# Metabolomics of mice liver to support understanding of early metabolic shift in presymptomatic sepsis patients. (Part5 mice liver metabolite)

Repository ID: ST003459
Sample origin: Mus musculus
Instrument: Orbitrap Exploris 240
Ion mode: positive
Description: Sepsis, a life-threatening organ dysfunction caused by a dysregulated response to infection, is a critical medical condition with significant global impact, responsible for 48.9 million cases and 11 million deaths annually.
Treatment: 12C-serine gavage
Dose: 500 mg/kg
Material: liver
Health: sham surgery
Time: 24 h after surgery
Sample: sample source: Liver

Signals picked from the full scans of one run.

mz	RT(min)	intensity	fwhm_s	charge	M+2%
404.920	6.08	5.9e5	3	-	-
471.256	6.08	5.3e5	5	-	-
572.313	6.08	5.1e5	3	-	-
407.265	6.08	4.9e5	3	-	-
717.434	6.08	4.6e5	3	2	-
515.281	6.08	4.4e5	3	1	-
525.651	6.08	3.6e5	3	3	-
493.238	6.08	3.0e5	3	-	-
404.240	6.08	2.9e5	3	-	-
616.692	6.08	2.5e5	3	3	-
117.091	6.08	2.4e5	8	-	-
374.182	6.08	2.3e5	3	-	-
371.229	6.08	1.8e5	3	-	-
535.801	6.08	1.8e5	5	2	-
354.889	6.09	1.2e6	3	3	-
302.219	6.09	1.0e6	3	-	-
844.995	6.09	9.7e5	3	2	-
302.111	6.09	8.8e5	3	-	-
643.372	6.09	8.6e5	3	2	-
486.612	6.09	6.1e5	3	3	-
673.383	6.09	5.6e5	3	1	-
435.271	6.09	5.5e5	3	-	-
263.103	6.09	5.4e5	3	-	-
531.830	6.09	4.9e5	3	2	-
570.994	6.09	4.7e5	3	3	-
729.415	6.09	4.5e5	3	2	-
581.639	6.09	4.4e5	3	3	-
537.265	6.09	2.8e5	3	-	-
452.930	6.09	2.6e5	3	-	-
361.209	6.09	2.2e5	3	-	-
336.159	6.09	2.0e5	3	-	-
300.199	6.10	1.1e6	4	2	-
599.390	6.10	8.7e5	4	1	-
406.901	6.10	8.1e5	3	-	-
449.258	6.10	7.8e5	3	3	-
596.326	6.10	5.1e5	2	-	-
614.343	6.10	4.9e5	3	3	-
580.661	6.10	3.3e5	3	3	-
544.281	6.10	3.0e5	3	2	-
320.164	6.10	2.8e5	3	-	-
318.203	6.10	1.6e5	3	-	-
169.086	6.10	1.5e5	11	-	-
391.235	6.10	1.5e5	4	-	-
573.835	6.11	1.6e6	3	-	-
359.265	6.11	8.3e5	3	-	-
710.398	6.11	7.0e5	3	2	-
587.344	6.11	6.1e5	3	3	-
473.934	6.11	5.4e5	3	-	-
530.657	6.11	5.3e5	3	-	-
397.994	6.11	4.2e5	2	2	-
274.213	6.11	3.6e5	3	-	-
316.127	6.11	2.6e5	3	-	-
613.331	6.11	1.8e5	3	-	-
646.670	6.11	1.7e5	5	-	-
427.257	6.12	1.5e6	3	-	-
601.331	6.12	1.2e6	3	2	-
326.168	6.12	8.7e5	3	-	-
502.290	6.12	8.0e5	3	-	-
223.108	6.12	7.9e5	3	-	-
676.357	6.12	7.5e5	3	2	-
225.121	6.12	7.0e5	5	-	-
383.222	6.12	5.8e5	3	3	-
398.245	6.12	4.0e5	3	-	-
852.002	6.12	3.3e5	2	2	-
113.096	6.12	3.3e5	4	-	-
575.665	6.12	3.2e5	3	-	-
135.102	6.12	3.1e5	7	-	-
222.149	6.12	3.0e5	3	-	-
158.118	6.12	2.2e5	5	-	-
586.645	6.12	2.0e5	3	-	-
497.278	6.12	1.8e5	3	-	-
177.112	6.12	1.6e5	3	-	-
666.693	6.12	1.6e5	3	-	-
164.074	6.13	1.1e6	3	-	-
257.093	6.13	1.1e6	3	-	-
458.309	6.13	5.6e5	3	1	-
670.020	6.13	5.3e5	3	3	-
279.101	6.13	4.7e5	3	-	-
393.221	6.13	4.7e5	3	2	-
466.265	6.13	4.2e5	3	-	-
203.085	6.13	3.9e5	3	-	-
716.382	6.13	3.5e5	3	-	-
313.186	6.13	3.3e5	3	-	-
310.140	6.13	3.1e5	3	-	-
727.373	6.13	3.0e5	3	-	-
175.090	6.13	2.6e5	3	-	-
576.984	6.13	2.2e5	4	3	-
306.148	6.13	2.0e5	3	-	-
187.108	6.13	2.0e5	5	-	-
629.333	6.13	1.8e5	3	-	-
401.251	6.14	9.6e5	3	-	-
474.292	6.14	8.9e5	3	-	-
640.839	6.14	7.8e5	3	2	-
395.732	6.14	7.7e5	3	2	-
484.733	6.14	7.5e5	3	2	-
536.264	6.14	7.4e5	2	2	-
276.134	6.14	6.9e5	4	1	-
516.760	6.14	4.7e5	3	2	-
598.016	6.14	4.2e5	3	3	-
705.395	6.14	4.2e5	3	-	-
550.297	6.14	3.6e5	3	-	-
448.764	6.14	2.8e5	3	-	-
366.202	6.14	2.7e5	3	-	-
496.312	6.14	2.0e5	3	-	-
552.711	6.16	1.1e6	3	-	-
283.129	6.16	1.0e6	3	-	-
677.389	6.16	9.2e5	3	3	-
417.235	6.16	9.1e5	3	-	-
552.912	6.16	8.2e5	3	-	-
387.296	6.16	8.2e5	3	-	-
552.511	6.16	8.1e5	3	-	-
628.359	6.16	8.1e5	2	2	-
302.207	6.16	7.0e5	6	1	-
352.187	6.16	6.9e5	3	-	-
227.079	6.16	6.7e5	3	-	-
508.294	6.16	6.6e5	2	-	-
508.544	6.16	6.3e5	3	-	-
553.112	6.16	6.2e5	3	-	-
652.884	6.16	5.8e5	3	2	-
262.119	6.16	5.5e5	5	-	-
146.060	6.16	5.4e5	3	-	-
435.592	6.16	5.3e5	3	-	-
920.179	6.16	4.9e5	3	3	-
199.058	6.16	4.7e5	6	-	-
400.201	6.16	4.6e5	2	-	-
570.063	6.16	4.5e5	3	2	-
314.181	6.16	4.5e5	3	-	-
461.334	6.16	4.1e5	4	-	-
72.081	6.16	3.3e5	3	-	-
297.154	6.16	3.1e5	3	-	-
696.383	6.16	2.8e5	3	-	-
374.169	6.16	2.6e5	2	-	-
251.137	6.16	2.5e5	3	-	-
132.102	6.16	2.5e5	4	-	-
305.022	6.16	2.4e5	3	-	-
704.369	6.16	2.0e5	3	-	-
730.416	6.16	1.6e5	7	-	-
588.852	6.17	1.6e6	3	2	-
368.229	6.17	1.2e6	3	1	-
253.152	6.17	1.2e6	3	-	-
328.732	6.17	7.1e5	3	-	-
400.880	6.17	7.1e5	3	3	-
570.314	6.17	6.1e5	3	-	-
302.219	6.17	5.6e5	3	-	-
698.754	6.17	4.8e5	2	-	-
644.336	6.17	4.6e5	3	-	-
130.086	6.17	4.1e5	3	-	-
487.324	6.17	4.0e5	3	-	-
554.796	6.17	3.9e5	3	-	-
759.748	6.17	3.7e5	3	3	-
528.278	6.17	2.8e5	3	-	-
699.089	6.17	2.5e5	3	-	-
600.817	6.17	2.5e5	3	-	-
107.070	6.17	2.0e5	19	-	-
185.165	6.17	2.0e5	3	-	-
542.294	6.17	1.7e5	3	-	-
708.076	6.18	1.3e6	3	3	-
415.748	6.18	1.1e6	3	2	-
465.798	6.18	1.1e6	3	2	-
645.365	6.18	1.0e6	3	2	-
312.153	6.18	8.6e5	3	-	-
592.017	6.18	8.5e5	3	3	-
290.171	6.18	7.2e5	3	-	-
531.560	6.18	6.8e5	3	-	-
444.515	6.18	6.2e5	3	-	-
444.264	6.18	6.0e5	2	-	-
531.309	6.18	5.2e5	3	2	-
201.123	6.18	3.2e5	3	-	-
712.396	6.18	3.0e5	3	-	-
617.837	6.18	2.5e5	3	-	-
305.208	6.18	2.4e5	3	-	-
712.143	6.18	2.0e5	3	-	-
134.081	6.18	1.9e5	3	-	-
594.349	6.18	1.6e5	3	-	-
144.066	6.19	1.4e6	3	-	-
274.176	6.19	1.3e6	3	-	-
117.055	6.19	1.1e6	4	-	-
214.051	6.19	9.6e5	3	-	-
296.158	6.19	8.3e5	3	-	-
527.805	6.19	7.6e5	3	-	-
174.058	6.19	7.5e5	3	-	-
551.293	6.19	6.5e5	3	2	-
185.128	6.19	5.4e5	3	-	-
543.773	6.19	4.6e5	2	-	-
150.058	6.19	4.6e5	3	-	-
253.118	6.19	4.5e5	5	-	-
104.053	6.19	4.3e5	3	-	-
345.213	6.19	4.0e5	3	-	-
434.257	6.19	3.5e5	3	-	-
209.138	6.19	3.3e5	4	-	-
471.274	6.19	2.5e5	2	2	-
661.969	6.19	2.4e5	4	-	-
346.180	6.19	1.6e5	3	-	-
166.086	6.20	1.3e6	3	-	-
594.846	6.20	1.2e6	3	2	-
259.105	6.20	7.8e5	4	-	-
410.719	6.20	4.9e5	3	2	-
635.692	6.20	4.2e5	3	3	-
453.930	6.20	4.1e5	3	3	-
778.801	6.20	3.8e5	3	3	-
439.267	6.20	3.8e5	3	-	-
584.603	6.20	3.7e5	2	-	-
605.838	6.20	3.6e5	3	-	-
763.447	6.20	2.4e5	3	-	-
592.562	6.20	2.2e5	3	-	-
409.186	6.20	1.6e5	4	-	-
415.303	6.20	1.5e5	7	-	-
265.122	6.21	1.4e6	3	-	-
371.716	6.21	1.1e6	3	2	-
499.324	6.21	4.3e5	4	-	-
692.918	6.21	3.4e5	3	-	-
391.237	6.21	2.2e5	3	-	-
243.134	6.21	2.1e5	3	-	-
373.245	6.21	1.9e5	4	-	-
797.700	6.21	1.7e5	3	-	-
171.114	6.21	1.5e5	9	-	-
450.234	6.21	1.4e5	3	-	-
472.324	6.22	1.1e6	3	-	-
599.390	6.22	1.0e6	3	1	-
289.116	6.22	7.5e5	5	1	-
478.264	6.22	6.6e5	3	1	-
300.700	6.22	6.1e5	3	-	-
408.740	6.22	5.7e5	3	-	-
233.150	6.22	4.7e5	3	-	-
593.344	6.22	3.5e5	3	3	-
617.357	6.22	3.1e5	2	-	-
562.995	6.22	3.1e5	3	-	-
374.238	6.22	2.4e5	4	-	-
357.213	6.22	2.3e5	5	-	-
501.972	6.22	1.5e5	3	-	-
588.073	6.23	1.0e6	3	2	-
647.398	6.23	8.4e5	3	3	-
535.064	6.23	8.3e5	3	-	-
415.261	6.23	8.2e5	3	2	-
587.822	6.23	7.8e5	3	2	-
712.748	6.23	6.0e5	3	3	-
635.368	6.23	5.5e5	3	2	-
783.427	6.23	4.3e5	3	3	-
764.388	6.23	3.8e5	3	-	-
520.784	6.23	3.8e5	3	-	-
549.986	6.23	3.2e5	3	3	-
531.772	6.23	3.0e5	3	2	-
485.269	6.23	3.0e5	3	-	-
764.138	6.23	2.7e5	3	2	-
196.097	6.23	2.6e5	3	-	-
335.218	6.23	2.4e5	3	-	-
486.050	6.23	2.4e5	3	-	-
609.829	6.23	2.0e5	3	-	-
591.327	6.23	1.7e5	3	-	-
658.176	6.24	1.6e6	3	-	-
380.229	6.24	1.1e6	3	2	-
822.217	6.24	1.1e6	3	2	-
657.775	6.24	1.0e6	3	-	-
534.812	6.24	8.6e5	4	2	-
343.198	6.24	5.5e5	3	-	-
312.153	6.24	5.5e5	3	-	-
290.171	6.24	4.4e5	3	-	-
652.870	6.24	3.7e5	3	-	-
491.250	6.24	3.5e5	3	-	-
288.155	6.24	3.4e5	3	-	-
310.137	6.24	3.0e5	3	-	-
668.759	6.24	2.4e5	2	-	-
332.182	6.24	2.3e5	7	-	-
607.863	6.24	2.2e5	3	-	-
732.337	6.24	1.6e5	3	-	-
657.976	6.26	1.7e6	3	-	-
658.377	6.26	8.8e5	3	-	-
715.365	6.26	8.0e5	3	2	-
349.550	6.26	7.8e5	3	3	-
442.790	6.26	6.2e5	3	-	-
529.651	6.26	6.1e5	3	3	-
821.967	6.26	6.1e5	3	2	-
239.137	6.26	5.8e5	3	-	-
561.314	6.26	5.5e5	3	2	-
372.186	6.26	5.4e5	3	-	-
548.648	6.26	4.9e5	3	-	-
548.481	6.26	4.8e5	3	3	-
658.576	6.26	4.6e5	3	-	-
314.207	6.26	4.3e5	3	-	-
419.740	6.26	3.7e5	4	2	-
548.315	6.26	2.8e5	3	-	-
508.272	6.27	9.1e5	3	3	-
297.144	6.27	8.9e5	3	-	-
274.176	6.27	8.2e5	3	-	-
332.218	6.27	7.5e5	3	-	-
354.706	6.27	6.9e5	3	-	-
296.158	6.27	6.6e5	3	-	-
637.356	6.27	6.1e5	3	-	-
485.640	6.27	4.7e5	3	3	-
581.337	6.27	4.6e5	3	2	-
354.200	6.27	4.6e5	3	-	-
516.726	6.27	4.3e5	3	-	-
282.142	6.27	3.1e5	5	-	-
530.293	6.27	2.9e5	3	-	-
409.172	6.27	2.3e5	3	-	-
579.325	6.27	1.9e5	3	-	-
147.076	6.28	1.5e6	3	-	-
320.128	6.28	1.2e6	3	-	-
419.244	6.28	8.7e5	3	1	-
342.110	6.28	7.7e5	3	-	-
693.592	6.28	3.5e5	3	-	-
209.138	6.28	3.1e5	3	-	-
693.392	6.28	3.1e5	3	-	-
524.270	6.28	3.0e5	3	-	-
586.661	6.28	2.7e5	3	3	-
581.988	6.29	7.7e5	5	3	-
215.139	6.29	7.6e5	3	-	-
362.217	6.29	6.7e5	3	-	-
329.218	6.29	4.9e5	3	-	-
415.248	6.29	3.7e5	3	-	-
446.743	6.29	3.5e5	3	-	-
536.810	6.29	2.7e5	4	-	-
612.343	6.29	2.5e5	4	-	-
508.304	6.29	1.7e5	3	-	-
575.826	6.30	1.6e6	3	-	-
575.658	6.30	1.5e6	3	3	-
275.160	6.30	1.4e6	3	-	-
606.323	6.30	1.0e6	3	2	-
625.003	6.30	9.3e5	3	3	-
482.774	6.30	8.7e5	3	-	-
575.491	6.30	8.3e5	3	-	-
527.355	6.30	8.1e5	3	-	-
576.159	6.30	7.2e5	3	-	-
463.775	6.30	5.4e5	3	2	-
694.985	6.30	5.3e5	3	-	-
701.373	6.30	5.3e5	2	-	-
321.850	6.30	5.1e5	3	3	-
701.572	6.30	5.0e5	2	-	-
695.185	6.30	4.6e5	3	-	-
478.606	6.30	4.2e5	3	-	-
701.172	6.30	4.0e5	3	-	-
227.175	6.30	3.7e5	5	-	-
701.773	6.30	3.7e5	3	-	-
717.406	6.30	3.4e5	3	-	-
707.714	6.30	3.2e5	3	3	-
544.308	6.30	3.2e5	3	-	-
683.366	6.30	2.8e5	3	-	-
876.713	6.30	2.5e5	3	-	-
187.144	6.30	2.4e5	5	-	-
479.274	6.30	1.8e5	3	-	-
722.407	6.31	1.1e6	3	2	-
441.788	6.31	1.1e6	3	2	-
648.681	6.31	8.9e5	3	3	-
505.620	6.31	8.6e5	3	3	-
337.203	6.31	7.0e5	3	-	-
358.207	6.31	6.1e5	3	-	-
293.150	6.31	5.7e5	3	-	-
629.675	6.31	5.7e5	3	3	-
808.450	6.31	5.7e5	3	2	-
486.309	6.31	4.7e5	3	3	-
566.335	6.31	3.5e5	3	-	-
346.714	6.31	2.7e5	3	-	-
876.461	6.31	2.2e5	3	-	-
371.193	6.31	2.1e5	3	-	-
294.861	6.31	2.1e5	4	-	-
370.742	6.31	1.5e5	3	-	-
330.212	6.31	1.5e5	4	-	-
213.160	6.32	1.6e6	3	-	-
72.081	6.32	1.3e6	3	-	-
534.262	6.32	1.0e6	3	2	-
704.996	6.32	8.3e5	3	-	-
546.965	6.32	8.3e5	3	3	-
532.371	6.32	7.8e5	3	-	-
289.116	6.32	7.4e5	3	-	-
554.313	6.32	6.7e5	3	3	-
704.796	6.32	6.6e5	3	-	-
330.143	6.32	6.1e5	3	-	-
389.235	6.32	5.4e5	3	2	-
185.165	6.32	4.7e5	3	-	-
592.841	6.32	4.1e5	3	-	-
132.102	6.32	4.0e5	3	-	-
300.192	6.32	3.5e5	5	-	-
673.708	6.32	3.1e5	3	-	-
587.332	6.32	2.8e5	3	-	-
373.245	6.32	2.1e5	5	-	-
687.367	6.32	2.0e5	3	-	-
169.086	6.32	1.9e5	5	-	-
549.314	6.32	1.7e5	5	-	-
620.582	6.32	1.7e5	3	-	-
587.664	6.32	1.5e5	5	-	-
295.165	6.33	1.2e6	3	-	-
612.845	6.33	9.7e5	3	2	-
750.884	6.33	9.1e5	3	2	-
642.316	6.33	8.2e5	3	2	-
452.237	6.33	6.8e5	3	2	-
409.208	6.33	6.6e5	3	-	-
239.137	6.33	5.9e5	4	-	-
470.334	6.33	5.5e5	3	-	-
235.670	6.33	5.0e5	3	-	-
392.182	6.33	4.7e5	3	-	-
880.743	6.33	4.5e5	3	2	-
673.039	6.33	4.0e5	3	-	-
880.993	6.33	4.0e5	3	-	-
524.627	6.33	3.7e5	3	3	-
767.442	6.33	1.8e5	4	-	-
259.105	6.34	1.6e6	3	-	-
353.722	6.34	6.8e5	3	2	-
458.309	6.34	3.9e5	3	-	-
500.923	6.34	3.3e5	5	3	-
643.365	6.34	3.3e5	4	-	-
